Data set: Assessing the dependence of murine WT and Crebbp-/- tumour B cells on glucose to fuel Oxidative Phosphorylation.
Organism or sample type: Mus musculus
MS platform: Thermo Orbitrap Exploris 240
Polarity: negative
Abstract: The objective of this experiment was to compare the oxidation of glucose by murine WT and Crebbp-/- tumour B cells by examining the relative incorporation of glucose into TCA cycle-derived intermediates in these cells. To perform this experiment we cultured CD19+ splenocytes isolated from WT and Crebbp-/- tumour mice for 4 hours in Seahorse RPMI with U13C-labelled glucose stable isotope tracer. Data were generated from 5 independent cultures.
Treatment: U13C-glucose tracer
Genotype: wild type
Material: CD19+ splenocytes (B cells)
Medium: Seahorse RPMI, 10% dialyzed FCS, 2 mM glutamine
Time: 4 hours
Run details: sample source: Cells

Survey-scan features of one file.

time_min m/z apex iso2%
7.42 885.086 5.3e4 -
7.42 772.066 5.3e4 -
7.42 522.037 5.2e4 -
7.42 165.021 4.4e4 -
7.42 212.093 3.7e4 -
7.42 855.126 3.5e4 -
7.42 311.094 3.5e4 -
7.44 130.051 3.5e5 -
7.44 646.048 2.9e5 23
7.44 835.154 2.5e5 26
7.44 125.007 1.8e5 -
7.44 414.065 9.5e4 -
7.44 300.039 8.9e4 -
7.44 396.006 6.3e4 -
7.44 472.014 3.6e4 -
7.44 597.028 3.4e4 -
7.44 126.020 3.2e4 -
7.45 586.128 1.2e5 -
7.45 396.018 8.8e4 -
7.45 793.046 6.9e4 -
7.45 298.024 5.0e4 -
7.45 662.012 4.0e4 -
7.45 134.865 3.7e4 -
7.45 521.022 3.3e4 -
7.45 226.007 3.2e4 -
7.47 857.137 1.0e5 -
7.47 329.124 9.6e4 -
7.47 125.004 9.3e4 -
7.47 587.120 8.4e4 -
7.47 227.129 3.4e4 -
7.48 460.110 2.0e5 -
7.48 379.145 1.7e5 -
7.48 304.071 1.3e5 -
7.48 304.980 6.3e4 -
7.48 197.975 5.5e4 -
7.48 536.997 5.3e4 -
7.48 733.124 3.1e4 -
7.50 171.006 9.0e4 -
7.50 796.213 6.9e4 -
7.50 312.087 5.7e4 -
7.50 609.102 4.3e4 -
7.50 301.023 3.7e4 -
7.50 879.117 3.5e4 -
7.50 312.095 3.3e4 -
7.52 418.001 1.7e5 -
7.52 336.099 1.7e5 -
7.52 164.000 1.4e5 -
7.52 381.110 7.3e4 -
7.52 564.997 4.9e4 -
7.52 167.054 4.4e4 -
7.52 754.104 4.3e4 -
7.53 482.092 3.0e5 18
7.53 337.091 1.6e5 -
7.53 106.041 1.2e5 -
7.53 318.096 1.2e5 -
7.53 388.068 9.1e4 -
7.53 221.021 5.3e4 -
7.53 91.050 5.0e4 -
7.53 77.016 5.0e4 -
7.53 818.195 4.4e4 -
7.53 166.051 3.4e4 -
7.53 256.096 3.2e4 -
7.55 208.017 1.1e5 -
7.55 629.089 7.6e4 -
7.55 693.180 6.8e4 -
7.55 316.135 4.8e4 -
7.55 366.031 4.1e4 -
7.56 185.076 2.5e5 -
7.56 88.040 1.8e5 -
7.56 371.160 9.9e4 -
7.56 289.050 7.2e4 -
7.56 130.062 6.5e4 -
7.56 277.059 6.4e4 -
7.56 543.161 5.0e4 -
7.56 243.966 4.4e4 -
7.56 303.122 3.6e4 -
7.56 136.052 3.5e4 -
7.56 145.030 3.1e4 -
7.58 313.051 3.5e5 -
7.58 396.164 1.4e5 -
7.58 546.183 1.4e5 -
7.58 341.150 6.4e4 -
7.58 250.064 5.6e4 -
7.58 568.165 4.3e4 -
7.58 460.048 4.0e4 -
7.59 254.103 4.1e4 -
7.59 304.135 3.5e4 -
7.59 524.139 3.3e4 -
7.61 355.182 1.3e5 -
7.61 269.964 4.3e4 -
7.61 607.252 3.7e4 -
7.61 376.968 3.4e4 -
7.62 353.043 7.0e4 -
7.62 167.054 5.3e4 -
7.62 419.015 4.2e4 -
7.62 315.047 4.0e4 -
7.62 629.234 3.2e4 -
7.64 229.972 4.5e4 -
7.64 130.087 3.4e4 -
7.66 201.071 3.1e4 -
